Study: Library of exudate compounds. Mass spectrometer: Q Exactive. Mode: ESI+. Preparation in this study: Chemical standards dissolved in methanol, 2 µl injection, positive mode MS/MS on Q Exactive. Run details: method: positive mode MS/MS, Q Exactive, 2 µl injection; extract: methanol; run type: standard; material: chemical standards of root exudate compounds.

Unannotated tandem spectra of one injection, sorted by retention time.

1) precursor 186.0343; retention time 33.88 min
Major, 30-100%: [163.0188, 181.0294]
Moderate, 10-30%: [88.0226]
Minor, 0-10%: [83.0865, 104.9933, 121.0084, 139.0187, 164.0221, 182.0328, 186.0352]

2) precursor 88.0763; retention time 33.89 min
Major, 30-100%: [88.0766]
Moderate, 10-30%: [70.0662, 72.0818]
Minor, 0-10%: [72.0454]

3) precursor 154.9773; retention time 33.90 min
Major, 30-100%: [131.9619, 149.9725]
Moderate, 10-30%: [58.0662, 59.0741, 154.9779]
Minor, 0-10%: [67.0553, 69.9620, 95.0863, 109.1021]

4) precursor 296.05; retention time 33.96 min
Major, 30-100%: [250.9885, 269.0357]
Moderate, 10-30%: [184.0202, 240.0829]
Minor, 0-10%: [72.9302, 88.0767, 153.1960, 205.9358, 223.9781, 241.9872, 245.2112, 250.9630]

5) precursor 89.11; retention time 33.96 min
Major, 30-100%: [72.0454, 72.0818]
Moderate, 10-30%: [70.0662]
Minor, 0-10%: [71.0695, 73.0852]

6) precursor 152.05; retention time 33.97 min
Major, 30-100%: [152.0479]
Moderate, 10-30%: [58.0663, 59.0741]
Minor, 0-10%: [59.0503, 62.9829, 89.0606]

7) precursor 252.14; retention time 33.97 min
Major, 30-100%: [223.9778, 241.9884]
Moderate, 10-30%: [98.9851, 104.1077, 242.9899]
Minor, 0-10%: [59.0503, 132.1026, 224.9796]

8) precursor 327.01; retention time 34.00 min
Major, 30-100%: [98.9850, 174.9928]
Moderate, 10-30%: [251.0012]

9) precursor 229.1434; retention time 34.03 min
Major, 30-100%: [55.0554, 83.0865, 101.0605, 111.0448, 129.0551, 147.0662]
Moderate, 10-30%: [128.9541, 211.1340]
Minor, 0-10%: [82.9057, 88.0767, 141.0920, 192.9478]

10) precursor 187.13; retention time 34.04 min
Major, 30-100%: [88.0224, 163.0187, 181.0294, 187.1270]
Minor, 0-10%: [83.0865, 104.9930, 105.0488, 121.0086, 128.9541, 130.9387, 139.0183, 142.0691, 164.0222, 182.0324]

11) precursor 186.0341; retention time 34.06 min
Major, 30-100%: [163.0187, 181.0293]
Moderate, 10-30%: [88.0224]
Minor, 0-10%: [83.0865, 121.0085, 139.0190, 164.0224, 182.0330, 186.0347]

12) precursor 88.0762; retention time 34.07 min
Major, 30-100%: [88.0766]
Moderate, 10-30%: [70.0661, 72.0818]
Minor, 0-10%: [72.0454]

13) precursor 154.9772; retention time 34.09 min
Major, 30-100%: [131.9620, 149.9726]
Minor, 0-10%: [58.0663, 59.0741, 67.0554, 69.9622, 71.9413, 95.0863, 109.1022, 154.9779]

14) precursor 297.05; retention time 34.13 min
Major, 30-100%: [184.0199, 250.9885, 269.0362]
Moderate, 10-30%: [88.0767, 240.0824]
Minor, 0-10%: [59.9426, 128.9538, 185.0241, 215.1436, 223.9777, 234.9208, 241.0856, 241.9887, 270.0372, 278.9149]

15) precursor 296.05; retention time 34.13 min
Major, 30-100%: [184.0198, 250.9888, 269.0357]
Moderate, 10-30%: [223.9778, 240.0826]
Minor, 0-10%: [88.0767, 123.0714, 241.9906]

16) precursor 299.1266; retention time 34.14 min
Major, 30-100%: [130.9390, 187.0018]
Moderate, 10-30%: [243.0645]
Minor, 0-10%: [57.0710, 153.0140]

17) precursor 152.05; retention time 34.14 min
Major, 30-100%: [152.0479]
Moderate, 10-30%: [58.0663, 59.0741]
Minor, 0-10%: [59.0503, 73.0292, 81.0709, 89.0604, 93.0710]

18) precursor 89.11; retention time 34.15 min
Major, 30-100%: [72.0454, 72.0818]
Moderate, 10-30%: [70.0661]
Minor, 0-10%: [71.0696, 73.0850]

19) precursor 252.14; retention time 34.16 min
Major, 30-100%: [223.9775, 241.9883]
Moderate, 10-30%: [98.9849, 104.1077, 242.9903]
Minor, 0-10%: [59.0502, 132.1025, 224.9789]

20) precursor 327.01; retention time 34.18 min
Major, 30-100%: [98.9850, 174.9928]
Moderate, 10-30%: [251.0010]
Minor, 0-10%: [128.9544, 327.0088]

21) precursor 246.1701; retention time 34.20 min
Major, 30-100%: [83.0865, 129.0554, 147.0657, 211.1332, 229.1439]
Moderate, 10-30%: [55.0555, 111.0446]
Minor, 0-10%: [101.0606, 101.0970, 102.8659, 110.9336, 114.0180, 128.9544, 162.0536, 192.8711, 212.1366]

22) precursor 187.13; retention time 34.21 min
Major, 30-100%: [88.0224, 163.0187, 181.0294, 187.1269]
Moderate, 10-30%: [83.0864]
Minor, 0-10%: [104.9931, 105.0487, 128.9540, 130.9388, 139.0188, 142.0687, 164.0223, 165.0222, 182.0329]

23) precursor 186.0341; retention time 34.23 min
Major, 30-100%: [163.0187, 181.0293]
Moderate, 10-30%: [88.0224]
Minor, 0-10%: [121.0085, 128.9540, 139.0186, 145.0090, 164.0220, 182.0331, 186.0350]

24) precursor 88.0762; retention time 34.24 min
Major, 30-100%: [88.0766]
Moderate, 10-30%: [70.0661, 72.0818]
Minor, 0-10%: [68.0505, 72.0454]

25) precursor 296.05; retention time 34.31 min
Major, 30-100%: [184.0201, 250.9885, 269.0354]
Moderate, 10-30%: [223.9773, 240.0822]
Minor, 0-10%: [80.9442, 88.0765, 184.8613, 239.9782, 241.9881]

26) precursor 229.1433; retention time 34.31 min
Major, 30-100%: [83.0865, 101.0604, 111.0448, 129.0554, 147.0659]
Moderate, 10-30%: [55.0553]
Minor, 0-10%: [71.0501, 88.0762, 101.0970, 128.9540, 141.0916, 211.1332]

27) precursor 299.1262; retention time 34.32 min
Major, 30-100%: [130.9391, 187.0018]
Moderate, 10-30%: [243.0649]
Minor, 0-10%: [153.0138]

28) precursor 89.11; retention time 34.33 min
Major, 30-100%: [72.0454, 72.0818]
Moderate, 10-30%: [70.0662]
Minor, 0-10%: [71.0695]

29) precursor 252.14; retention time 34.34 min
Major, 30-100%: [223.9778, 241.9883]
Moderate, 10-30%: [98.9850, 104.1078, 242.9915]
Minor, 0-10%: [59.0502, 132.1022, 149.0237, 197.1187, 224.9795]

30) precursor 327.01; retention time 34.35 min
Major, 30-100%: [98.9850, 174.9928]
Moderate, 10-30%: [251.0008]

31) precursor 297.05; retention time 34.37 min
Major, 30-100%: [184.0198, 250.9884, 269.0358]
Moderate, 10-30%: [240.0826]
Minor, 0-10%: [88.0768, 128.9548, 223.9775, 270.0359, 278.9146]

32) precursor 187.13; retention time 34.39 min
Major, 30-100%: [88.0225, 163.0188, 181.0293, 187.1270]
Moderate, 10-30%: [164.0220]
Minor, 0-10%: [83.0865, 104.9931, 105.0487, 130.9392, 139.0184, 142.0692, 182.0327]

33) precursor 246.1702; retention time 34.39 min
Major, 30-100%: [83.0865, 129.0554, 147.0658, 211.1337, 229.1441]
Moderate, 10-30%: [111.0447]
Minor, 0-10%: [50.9330, 51.9624, 55.0554, 71.0500, 101.0606, 141.0924, 150.8133, 204.9413, 212.8869]

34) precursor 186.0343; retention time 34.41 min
Major, 30-100%: [163.0187, 181.0293]
Moderate, 10-30%: [88.0225]
Minor, 0-10%: [83.0863, 121.0084, 139.0186, 182.0330, 186.0351]

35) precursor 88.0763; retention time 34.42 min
Major, 30-100%: [88.0766]
Moderate, 10-30%: [70.0662, 72.0818]
Minor, 0-10%: [72.0454]

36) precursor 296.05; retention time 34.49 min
Major, 30-100%: [184.0197, 250.9890, 269.0357]
Moderate, 10-30%: [240.0824]
Minor, 0-10%: [71.0840, 88.0766, 223.9772, 241.9890]

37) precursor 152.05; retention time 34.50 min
Major, 30-100%: [152.0479]
Moderate, 10-30%: [58.0663, 59.0741]
Minor, 0-10%: [59.0502, 89.0606]

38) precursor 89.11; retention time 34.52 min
Major, 30-100%: [72.0454, 72.0818]
Moderate, 10-30%: [70.0662]
Minor, 0-10%: [73.0851]

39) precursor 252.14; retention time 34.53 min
Major, 30-100%: [223.9778, 241.9883]
Moderate, 10-30%: [98.9851, 104.1079]
Minor, 0-10%: [59.0502, 132.1033, 224.9797, 242.9907]

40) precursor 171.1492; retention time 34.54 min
Major, 30-100%: [89.0719, 171.1499]
Moderate, 10-30%: [72.0454]
Minor, 0-10%: [55.0554, 83.0867]

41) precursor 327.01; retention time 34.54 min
Major, 30-100%: [98.9851, 174.9930]
Moderate, 10-30%: [251.0011]
Minor, 0-10%: [327.0079]

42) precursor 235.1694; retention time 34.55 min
Major, 30-100%: [235.1702]
Moderate, 10-30%: [128.9541]
Minor, 0-10%: [57.0710, 80.0069, 88.0223, 104.9929, 165.1496, 174.0691, 179.1078, 217.1085, 218.1118]

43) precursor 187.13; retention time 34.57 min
Major, 30-100%: [88.0225, 163.0188, 181.0294, 187.1271]
Minor, 0-10%: [83.0866, 104.9931, 105.0490, 121.0086, 128.9542, 130.9388, 142.0690, 164.0224, 182.0333]

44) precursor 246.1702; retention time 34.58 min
Major, 30-100%: [83.0865, 129.0553, 147.0657, 211.1340, 229.1442]
Moderate, 10-30%: [111.0450, 141.0922]
Minor, 0-10%: [55.0553, 57.0705, 70.0465, 71.0501, 100.1201, 101.0605, 139.0149, 139.1697]

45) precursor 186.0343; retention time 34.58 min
Major, 30-100%: [163.0188, 181.0294]
Moderate, 10-30%: [88.0225]
Minor, 0-10%: [83.0865, 121.0083, 139.0188, 164.0220, 182.0331, 186.0348]

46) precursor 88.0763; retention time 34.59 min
Major, 30-100%: [88.0766]
Moderate, 10-30%: [70.0661, 72.0818]
Minor, 0-10%: [72.0454]

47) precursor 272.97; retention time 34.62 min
Major, 30-100%: [272.9708]
Minor, 0-10%: [50.0371, 128.9544]

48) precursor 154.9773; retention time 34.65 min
Major, 30-100%: [131.9618, 149.9725]
Minor, 0-10%: [58.0662, 59.0741, 67.0553, 69.9621, 95.0861, 109.1020, 110.9887, 154.9779]

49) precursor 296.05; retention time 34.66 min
Major, 30-100%: [184.0196, 250.9885, 269.0352]
Moderate, 10-30%: [223.9776, 240.0827]
Minor, 0-10%: [57.0353, 88.0767, 186.9480, 241.9881, 296.0468]

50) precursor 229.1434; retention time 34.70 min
Major, 30-100%: [55.0554, 83.0865, 101.0605, 111.0448, 129.0551, 147.0656]
Moderate, 10-30%: [211.1339]
Minor, 0-10%: [55.9098, 65.9276, 71.0501, 73.0816, 79.0803, 88.0679, 128.9539, 212.0471]

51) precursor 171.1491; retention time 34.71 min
Major, 30-100%: [89.0719, 171.1498]
Moderate, 10-30%: [72.0454]
Minor, 0-10%: [83.0866, 93.0707, 148.9444]
